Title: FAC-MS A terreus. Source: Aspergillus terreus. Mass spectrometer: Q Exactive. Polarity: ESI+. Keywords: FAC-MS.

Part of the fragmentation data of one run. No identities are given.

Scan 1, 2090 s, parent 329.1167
91.0549 [7%]; 95.0862 [1%]; 97.0653 [1%]; 98.9847 [74%]; 109.0652 [1%]; 109.1018 [1%]; 121.1014 [1%]; 149.0236 [5%]; 174.9924 [3%]; 176.9896 [1%]; 231.0811 [3%]; 245.0956 [1%]; 246.0684 [2%]; 258.0680 [6%]; 258.1041 [3%]; 259.0756 [23%]; 259.1118 [1%]; 260.0798 [1%]; 268.0892 [5%]; 272.0836 [1%]; 273.1270 [6%]; 274.1336 [2%]; 283.1115 [8%]; 286.0626 [3%]; 286.0990 [4%]; 287.0705 [66%]; 287.1059 [2%]; 288.0740 [7%]; 296.0840 [1%]; 300.0782 [1%]; 301.1227 [15%]; 302.1259 [1%]; 311.1070 [10%]; 312.1130 [1%]; 314.0938 [5%]; 329.1172 [100%]

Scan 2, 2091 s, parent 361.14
120.0448 [2%]; 123.0808 [1%]; 185.0714 [1%]; 200.1073 [1%]; 247.1124 [2%]; 258.0682 [2%]; 259.0758 [3%]; 273.1279 [3%]; 275.1068 [2%]; 283.1121 [3%]; 284.1190 [1%]; 287.0705 [15%]; 287.1066 [3%]; 301.0860 [1%]; 301.1229 [6%]; 302.1302 [5%]; 311.1064 [4%]; 329.1172 [100%]; 330.1205 [13%]; 343.1334 [2%]; 361.1433 [2%]

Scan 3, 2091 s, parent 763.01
77.0394 [1%]; 95.0498 [2%]; 105.0340 [68%]; 134.0603 [16%]; 233.0714 [2%]; 249.0662 [62%]; 250.0699 [2%]; 338.1287 [6%]; 364.1079 [8%]; 382.1188 [100%]; 383.1220 [4%]

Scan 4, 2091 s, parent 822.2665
77.0393 [1%]; 95.0497 [1%]; 105.0340 [59%]; 106.0373 [2%]; 134.0603 [14%]; 233.0711 [1%]; 249.0661 [53%]; 250.0696 [4%]; 338.1287 [4%]; 364.1078 [7%]; 382.1187 [100%]; 383.1221 [13%]; 763.2298 [2%]; 764.2369 [1%]

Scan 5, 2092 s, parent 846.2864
150.0552 [30%]; 151.0583 [1%]; 182.0815 [10%]; 225.0661 [100%]; 226.0695 [6%]

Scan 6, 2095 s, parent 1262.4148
95.0497 [3%]; 105.0340 [30%]; 134.0602 [7%]; 249.0660 [33%]; 250.0695 [2%]; 338.1282 [4%]; 364.1076 [5%]; 382.1171 [100%]; 383.1223 [12%]

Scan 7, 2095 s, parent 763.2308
77.0394 [2%]; 95.0498 [3%]; 105.0340 [94%]; 106.0374 [20%]; 106.0658 [2%]; 130.0291 [1%]; 134.0603 [23%]; 135.0636 [5%]; 136.0760 [1%]; 233.0714 [2%]; 249.0662 [84%]; 250.0697 [37%]; 251.0727 [5%]; 261.0661 [7%]; 278.0927 [23%]; 279.0960 [1%]; 323.1180 [14%]; 338.1286 [5%]; 339.1325 [4%]; 340.1359 [1%]; 364.1079 [6%]; 365.1115 [6%]; 366.1238 [100%]; 367.1273 [8%]; 382.1188 [71%]; 383.1222 [77%]; 384.1321 [19%]; 385.1392 [2%]

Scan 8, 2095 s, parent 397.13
105.0340 [11%]; 120.0447 [3%]; 132.0810 [1%]; 146.0238 [3%]; 175.1231 [1%]; 249.0660 [100%]; 250.0694 [8%]; 264.0768 [6%]; 265.0610 [1%]; 266.0920 [1%]; 292.1082 [1%]; 324.1129 [1%]; 352.1078 [5%]; 362.0912 [2%]; 380.1031 [35%]; 381.1061 [4%]

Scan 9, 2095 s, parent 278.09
57.0708 [6%]; 87.0083 [3%]; 105.0187 [6%]; 111.0081 [3%]; 115.0394 [17%]; 116.0429 [1%]; 129.0185 [17%]; 130.0218 [2%]; 130.0290 [2%]; 132.0446 [5%]; 133.0497 [14%]; 134.0529 [1%]; 139.0028 [5%]; 147.0554 [5%]; 149.0235 [88%]; 157.0134 [2%]; 157.0497 [100%]; 158.0530 [14%]; 167.0341 [1%]; 185.0447 [2%]; 233.0712 [3%]; 249.0661 [2%]; 250.0978 [1%]; 260.0821 [1%]; 261.0661 [26%]; 262.0695 [2%]; 278.0927 [20%]

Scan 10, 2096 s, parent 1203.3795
95.0497 [2%]; 105.0339 [28%]; 134.0602 [6%]; 249.0659 [29%]; 250.0694 [2%]; 338.1283 [3%]; 364.1077 [4%]; 382.1170 [100%]; 383.1221 [13%]; 384.1349 [3%]; 441.1554 [2%]; 458.1818 [2%]; 763.2299 [16%]; 764.2331 [8%]; 765.2419 [5%]; 766.2468 [2%]; 822.2660 [10%]; 823.2689 [5%]; 824.2759 [2%]; 1144.3431 [3%]; 1145.3447 [3%]; 1146.3511 [2%]; 1203.3781 [1%]

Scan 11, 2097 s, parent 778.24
105.0340 [14%]; 134.0603 [3%]; 146.0239 [2%]; 225.0658 [1%]; 233.0714 [1%]; 249.0661 [75%]; 250.0696 [5%]; 264.0772 [4%]; 352.1071 [4%]; 362.0916 [1%]; 380.1031 [100%]; 381.1069 [9%]; 382.1185 [18%]; 383.1224 [2%]

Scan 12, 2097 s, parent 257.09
59.0500 [2%]; 95.0861 [1%]; 105.0340 [2%]; 106.0292 [19%]; 109.1016 [1%]; 163.0754 [4%]; 225.0660 [100%]; 226.0703 [14%]; 257.0922 [34%]

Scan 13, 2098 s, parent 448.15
97.0654 [1%]; 107.9208 [1%]; 149.0236 [6%]; 150.0555 [1%]; 152.0707 [9%]; 207.0657 [2%]; 209.0714 [1%]; 224.0820 [4%]; 225.0662 [5%]; 323.0660 [2%]; 372.0975 [3%]; 386.1143 [2%]; 389.1125 [3%]; 402.1090 [1%]; 416.1249 [100%]; 417.1284 [16%]; 418.1042 [8%]; 432.1197 [2%]; 448.1512 [80%]

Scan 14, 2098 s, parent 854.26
95.0498 [1%]; 105.0340 [54%]; 106.0373 [1%]; 134.0602 [11%]; 191.1073 [1%]; 249.0661 [46%]; 250.0698 [1%]; 338.1292 [3%]; 364.1084 [6%]; 366.1246 [1%]; 382.1188 [100%]; 383.1224 [12%]; 639.4216 [1%]

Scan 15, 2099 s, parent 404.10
72.0815 [8%]; 81.0705 [3%]; 91.8690 [2%]; 91.9576 [2%]; 97.0652 [3%]; 98.0321 [2%]; 99.0446 [3%]; 107.0858 [2%]; 109.1017 [2%]; 116.0723 [2%]; 117.9741 [2%]; 118.0215 [2%]; 120.0814 [3%]; 123.0807 [4%]; 129.0185 [5%]; 200.2386 [2%]; 214.1230 [3%]; 251.0468 [2%]; 252.7534 [2%]; 259.0759 [4%]; 273.1252 [2%]; 283.1111 [3%]; 287.0709 [16%]; 287.1066 [4%]; 301.1223 [8%]; 311.1067 [11%]; 314.0935 [2%]; 328.1089 [3%]; 329.1169 [100%]; 331.0579 [2%]; 355.0964 [23%]; 373.1068 [45%]; 387.1226 [12%]

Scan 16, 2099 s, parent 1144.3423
95.0497 [3%]; 105.0340 [36%]; 106.0373 [1%]; 134.0603 [8%]; 249.0660 [36%]; 250.0694 [2%]; 338.1283 [4%]; 364.1077 [5%]; 382.1176 [100%]; 383.1222 [12%]

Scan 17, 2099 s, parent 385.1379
79.0549 [1%]; 91.0548 [2%]; 105.0340 [7%]; 106.0373 [6%]; 107.0495 [3%]; 118.0654 [1%]; 120.0447 [1%]; 130.0290 [1%]; 132.0445 [2%]; 134.0602 [2%]; 135.0636 [2%]; 136.0759 [2%]; 147.0554 [3%]; 221.0706 [1%]; 233.0708 [2%]; 249.0660 [100%]; 250.0696 [32%]; 251.0725 [6%]; 261.0661 [18%]; 262.0696 [6%]; 278.0926 [23%]; 279.0961 [8%]; 323.1178 [24%]; 324.1212 [11%]; 366.1234 [83%]; 367.1269 [47%]; 368.1303 [3%]; 385.1391 [1%]

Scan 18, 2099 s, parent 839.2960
105.0340 [35%]; 134.0603 [6%]; 159.0444 [1%]; 161.0964 [2%]; 173.0963 [14%]; 179.1070 [3%]; 191.1069 [17%]; 203.0341 [7%]; 249.0661 [33%]; 250.0696 [3%]; 275.0705 [4%]; 279.0654 [3%]; 293.0807 [5%]; 307.0973 [2%]; 309.0758 [4%]; 319.1331 [4%]; 329.1172 [9%]; 335.1274 [3%]; 338.1281 [3%]; 345.1123 [4%]; 347.1277 [8%]; 353.1387 [6%]; 363.1225 [17%]; 364.1079 [5%]; 365.1380 [5%]; 369.0972 [4%]; 373.1074 [2%]; 380.1028 [3%]; 381.1057 [3%]; 381.1334 [2%]; 382.1187 [100%]; 383.1221 [13%]; 391.1181 [7%]; 409.1290 [1%]; 423.1446 [3%]; 441.1552 [5%]

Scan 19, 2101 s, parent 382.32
77.0394 [2%]; 95.0498 [2%]; 105.0340 [100%]; 106.0374 [6%]; 106.0657 [3%]; 134.0603 [39%]; 135.0637 [3%]; 233.0715 [2%]; 249.0662 [81%]; 250.0697 [13%]; 338.1285 [4%]; 339.1326 [1%]; 364.1081 [7%]; 365.1112 [2%]

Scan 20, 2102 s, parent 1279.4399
95.0497 [1%]; 105.0339 [17%]; 134.0602 [4%]; 173.0962 [4%]; 191.1067 [5%]; 203.0340 [2%]; 249.0659 [20%]; 250.0692 [1%]; 275.0701 [1%]; 293.0809 [2%]; 309.0758 [1%]; 319.1321 [1%]; 329.1170 [3%]; 338.1280 [2%]; 347.1272 [4%]; 353.1377 [2%]; 363.1219 [6%]; 364.1069 [3%]; 365.1378 [2%]; 366.1220 [1%]; 369.0963 [2%]; 381.1332 [2%]; 382.1173 [100%]; 383.1220 [11%]; 391.1175 [3%]; 409.1293 [1%]; 423.1442 [3%]; 441.1552 [7%]

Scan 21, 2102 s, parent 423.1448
105.0340 [36%]; 121.0287 [8%]; 131.0494 [4%]; 134.0603 [13%]; 155.0858 [4%]; 159.0443 [4%]; 173.0964 [100%]; 174.0997 [8%]; 175.0392 [4%]; 187.0757 [4%]; 203.0342 [18%]; 217.0500 [3%]; 249.0662 [32%]; 250.0698 [3%]; 259.0757 [5%]; 275.0709 [3%]; 287.0705 [10%]; 287.1067 [4%]; 289.1227 [6%]; 301.1225 [8%]; 317.1173 [63%]; 318.1212 [11%]; 319.1325 [4%]; 327.1020 [3%]; 329.1170 [30%]; 330.1203 [5%]; 335.1278 [8%]; 345.1119 [19%]; 346.1162 [3%]; 347.1268 [4%]; 355.0962 [6%]; 363.1226 [3%]; 364.1078 [3%]; 373.1076 [5%]; 382.1189 [21%]; 383.1213 [3%]

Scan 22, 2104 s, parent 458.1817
107.0497 [6%]; 131.0494 [6%]; 159.0443 [9%]; 161.0963 [13%]; 173.0964 [66%]; 179.1070 [16%]; 191.0709 [5%]; 191.1069 [100%]; 192.1104 [6%]; 203.0341 [43%]; 249.0914 [7%]; 253.0861 [6%]; 275.0705 [16%]; 277.0862 [7%]; 279.0656 [12%]; 281.0811 [10%]; 293.0811 [28%]; 301.1225 [9%]; 307.0969 [8%]; 309.0761 [23%]; 317.1174 [16%]; 319.1331 [15%]; 321.0756 [5%]; 329.1171 [34%]; 335.1279 [27%]; 337.0703 [5%]; 345.1120 [22%]; 347.1278 [28%]; 353.1384 [26%]; 355.0967 [4%]; 363.1226 [50%]; 364.1263 [6%]; 365.1382 [12%]; 369.0968 [7%]; 373.1066 [6%]; 391.1183 [18%]

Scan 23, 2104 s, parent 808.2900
105.0340 [23%]; 134.0603 [4%]; 249.0660 [20%]; 250.0698 [1%]; 338.1287 [2%]; 364.1080 [3%]; 382.1185 [100%]; 383.1219 [9%]

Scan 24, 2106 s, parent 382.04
77.0394 [3%]; 95.0498 [3%]; 105.0340 [100%]; 106.0373 [3%]; 106.0656 [3%]; 134.0603 [39%]; 135.0635 [1%]; 233.0712 [2%]; 249.0661 [91%]; 250.0696 [5%]; 338.1287 [6%]; 364.1080 [9%]

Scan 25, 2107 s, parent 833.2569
105.0340 [2%]; 196.0607 [53%]; 197.0639 [2%]; 214.0712 [21%]; 225.0661 [100%]; 226.0697 [5%]; 228.0869 [11%]; 249.0667 [1%]; 382.1190 [3%]

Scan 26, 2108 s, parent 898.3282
161.0962 [17%]; 173.0963 [65%]; 179.1068 [20%]; 191.0703 [6%]; 191.1068 [100%]; 192.1100 [6%]; 203.0341 [37%]; 275.0705 [20%]; 277.0865 [5%]; 279.0652 [16%]; 281.0809 [9%]; 293.0808 [30%]; 301.1216 [6%]; 307.0966 [10%]; 309.0758 [20%]; 317.1173 [6%]; 319.1331 [20%]; 321.0752 [7%]; 329.1169 [41%]; 335.1275 [15%]; 345.1119 [16%]; 347.1274 [55%]; 348.1306 [6%]; 353.1381 [36%]; 361.1434 [10%]; 363.1225 [97%]; 364.1258 [11%]; 365.1382 [32%]; 369.0970 [21%]; 373.1070 [10%]; 381.1334 [16%]; 391.1179 [35%]; 409.1289 [14%]; 423.1446 [29%]; 441.1552 [54%]; 442.1596 [7%]

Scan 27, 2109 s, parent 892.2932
196.0606 [52%]; 197.0641 [2%]; 214.0711 [17%]; 225.0659 [100%]; 226.0695 [5%]; 228.0867 [12%]

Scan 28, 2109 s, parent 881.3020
105.0340 [6%]; 107.0496 [9%]; 131.0495 [8%]; 159.0443 [14%]; 161.0963 [18%]; 173.0963 [98%]; 179.1068 [18%]; 191.1068 [100%]; 203.0341 [53%]; 249.0912 [11%]; 253.0862 [6%]; 259.0751 [6%]; 275.0704 [23%]; 277.0859 [7%]; 279.0652 [15%]; 281.0810 [15%]; 287.0702 [6%]; 293.0810 [30%]; 301.1227 [9%]; 307.0968 [10%]; 309.0759 [31%]; 317.1173 [30%]; 319.1328 [19%]; 321.0754 [6%]; 329.1171 [57%]; 335.1276 [37%]; 345.1117 [36%]; 347.1277 [35%]; 353.1382 [31%]; 355.0969 [7%]; 363.1226 [66%]; 364.1265 [6%]; 365.1382 [12%]; 369.0963 [8%]; 373.1072 [11%]; 391.1180 [24%]

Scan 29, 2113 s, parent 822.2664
77.0393 [1%]; 95.0497 [2%]; 105.0340 [63%]; 106.0373 [2%]; 134.0602 [15%]; 233.0712 [2%]; 249.0660 [57%]; 250.0694 [4%]; 338.1284 [6%]; 339.1125 [1%]; 364.1078 [8%]; 382.1185 [100%]; 383.1220 [12%]

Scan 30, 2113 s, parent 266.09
81.0703 [1%]; 95.0857 [1%]; 98.9847 [4%]; 99.0446 [2%]; 101.0598 [1%]; 109.1013 [1%]; 177.0909 [1%]; 207.1018 [5%]; 225.0660 [43%]; 226.0698 [3%]; 248.0820 [3%]; 249.0661 [100%]; 250.0697 [7%]; 266.0927 [41%]

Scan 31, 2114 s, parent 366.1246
91.0548 [2%]; 249.0661 [100%]; 250.0697 [7%]; 263.0821 [1%]; 323.1180 [10%]; 324.1216 [1%]; 366.1237 [53%]

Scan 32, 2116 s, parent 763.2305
95.0497 [2%]; 105.0340 [65%]; 106.0374 [2%]; 106.0656 [1%]; 134.0602 [17%]; 233.0709 [2%]; 249.0661 [62%]; 250.0695 [4%]; 338.1286 [5%]; 364.1079 [8%]; 382.1187 [100%]; 383.1219 [13%]; 384.1341 [3%]; 441.1535 [1%]; 458.1813 [2%]; 464.1199 [1%]

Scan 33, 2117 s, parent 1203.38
95.0498 [3%]; 105.0340 [32%]; 134.0603 [8%]; 233.0714 [1%]; 249.0661 [34%]; 250.0697 [2%]; 338.1283 [4%]; 364.1078 [5%]; 366.1235 [1%]; 382.1176 [100%]; 383.1223 [12%]

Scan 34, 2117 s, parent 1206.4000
95.0498 [2%]; 105.0340 [24%]; 106.0373 [4%]; 134.0602 [5%]; 143.1181 [3%]; 148.0759 [2%]; 171.1126 [2%]; 171.1492 [1%]; 249.0660 [44%]; 250.0695 [13%]; 251.0724 [2%]; 261.0660 [5%]; 270.1853 [5%]; 278.0926 [23%]; 279.0962 [4%]; 288.1959 [25%]; 289.1993 [4%]; 323.1177 [14%]; 324.1212 [3%]; 338.1285 [2%]; 341.2221 [2%]; 359.2328 [4%]; 364.1074 [2%]; 366.1227 [100%]; 367.1265 [29%]; 368.1296 [2%]; 369.2166 [3%]; 382.1186 [52%]; 383.1216 [34%]; 384.1347 [35%]; 385.1380 [10%]; 387.2281 [5%]; 387.2638 [3%]; 415.2595 [3%]; 468.2855 [2%]; 486.2971 [6%]

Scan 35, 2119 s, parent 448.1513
107.9207 [2%]; 134.0602 [2%]; 149.0236 [5%]; 152.0708 [24%]; 224.0823 [5%]; 323.0660 [1%]; 372.0996 [2%]; 386.1134 [2%]; 389.1122 [3%]; 404.1245 [1%]; 416.1248 [100%]; 417.1280 [13%]; 418.1040 [8%]; 432.1202 [2%]; 433.1272 [1%]; 448.1511 [84%]

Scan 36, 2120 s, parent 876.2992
180.0657 [100%]; 180.0922 [1%]; 181.0690 [3%]; 212.0919 [13%]; 225.0660 [95%]; 226.0697 [5%]; 382.1197 [1%]

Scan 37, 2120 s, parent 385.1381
91.0549 [2%]; 105.0341 [9%]; 106.0374 [6%]; 107.0497 [3%]; 118.0655 [1%]; 120.0448 [1%]; 132.0446 [2%]; 134.0603 [3%]; 135.0636 [2%]; 136.0760 [2%]; 147.0555 [2%]; 233.0711 [1%]; 249.0662 [100%]; 250.0697 [36%]; 251.0726 [6%]; 261.0663 [16%]; 262.0698 [6%]; 278.0928 [22%]; 279.0963 [8%]; 323.1180 [22%]; 324.1215 [13%]; 366.1236 [84%]; 367.1270 [54%]; 368.1304 [5%]; 385.1395 [1%]

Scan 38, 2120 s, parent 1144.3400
95.0498 [3%]; 105.0340 [35%]; 106.0656 [1%]; 134.0603 [8%]; 249.0661 [36%]; 250.0697 [2%]; 338.1283 [4%]; 364.1078 [5%]; 382.1177 [100%]; 383.1222 [10%]

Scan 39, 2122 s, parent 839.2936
105.0340 [33%]; 134.0603 [5%]; 161.0963 [5%]; 173.0963 [19%]; 179.1066 [5%]; 180.0655 [4%]; 191.1068 [27%]; 203.0341 [11%]; 210.0766 [3%]; 225.0662 [8%]; 249.0661 [30%]; 250.0699 [3%]; 275.0704 [5%]; 279.0658 [3%]; 293.0807 [8%]; 307.0964 [3%]; 309.0760 [5%]; 319.1325 [6%]; 329.1169 [13%]; 335.1269 [5%]; 338.1279 [3%]; 345.1122 [8%]; 347.1278 [11%]; 353.1378 [9%]; 361.1425 [3%]; 363.1227 [25%]; 364.1064 [4%]; 365.1375 [7%]; 369.0965 [6%]; 381.1337 [3%]; 382.1187 [100%]; 383.1220 [12%]; 391.1178 [12%]; 409.1295 [3%]; 423.1443 [7%]; 441.1556 [8%]

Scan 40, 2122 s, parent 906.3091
210.0763 [100%]; 211.0798 [4%]; 225.0661 [37%]; 226.0696 [2%]; 242.1026 [11%]; 382.1185 [1%]
